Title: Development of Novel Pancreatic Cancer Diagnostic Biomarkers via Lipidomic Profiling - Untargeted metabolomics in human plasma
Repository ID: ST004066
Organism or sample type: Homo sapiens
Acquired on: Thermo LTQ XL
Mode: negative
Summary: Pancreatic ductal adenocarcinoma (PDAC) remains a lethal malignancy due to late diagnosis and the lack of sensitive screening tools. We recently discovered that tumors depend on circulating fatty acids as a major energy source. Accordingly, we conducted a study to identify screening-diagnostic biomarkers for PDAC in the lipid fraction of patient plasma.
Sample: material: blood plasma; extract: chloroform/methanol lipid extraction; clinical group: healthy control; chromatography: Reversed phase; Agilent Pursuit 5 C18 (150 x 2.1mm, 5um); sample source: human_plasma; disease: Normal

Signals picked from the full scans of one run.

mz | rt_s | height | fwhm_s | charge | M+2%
265.1 | 160 | 2.1e5 | 9 | - | -
89.0 | 161 | 6.4e4 | 4 | - | -
233.2 | 161 | 2.5e5 | 8 | - | -
201.1 | 164 | 8.3e4 | 34 | - | -
229.2 | 167 | 8.4e4 | 18 | - | -
159.0 | 167 | 7.6e4 | 30 | - | -
215.2 | 171 | 1.3e5 | 12 | - | -
239.2 | 172 | 1.4e5 | 6 | - | -
113.0 | 176 | 1.5e6 | 80 | - | -
91.0 | 176 | 1.0e6 | 2 | - | -
239.1 | 176 | 5.3e5 | 5 | - | -
175.0 | 176 | 3.3e5 | 61 | - | -
181.0 | 176 | 2.4e5 | 38 | - | -
249.0 | 176 | 1.4e5 | 20 | - | -
243.2 | 176 | 1.3e5 | 37 | - | -
242.9 | 176 | 1.2e5 | 37 | - | -
238.9 | 176 | 9.7e4 | 33 | - | -
169.0 | 176 | 8.3e4 | 41 | - | -
311.2 | 179 | 2.3e5 | 12 | - | -
427.3 | 185 | 2.0e6 | 6 | 1 | -
459.3 | 185 | 4.1e5 | 7 | - | -
449.3 | 185 | 2.9e5 | 7 | - | -
391.3 | 187 | 6.6e6 | 6 | 1 | 3
429.3 | 187 | 6.0e5 | 6 | - | -
454.3 | 187 | 2.3e5 | 5 | - | -
241.2 | 193 | 2.5e5 | 6 | - | -
250.1 | 195 | 1.2e6 | 6 | 1 | -
325.2 | 195 | 3.1e5 | 10 | - | -
293.2 | 195 | 2.2e5 | 6 | - | -
164.9 | 195 | 8.3e4 | 11 | - | -
238.9 | 195 | 7.4e4 | 8 | - | -
229.2 | 199 | 1.3e5 | 74 | - | -
249.0 | 199 | 9.8e4 | 21 | - | -
105.0 | 199 | 8.6e4 | 21 | - | -
170.9 | 199 | 8.0e4 | 9 | - | -
187.1 | 199 | 7.7e4 | 17 | - | -
323.2 | 202 | 4.0e5 | 5 | - | -
313.1 | 202 | 3.4e5 | 5 | - | -
315.1 | 202 | 1.3e5 | 4 | - | -
277.2 | 202 | 1.1e5 | 3 | - | -
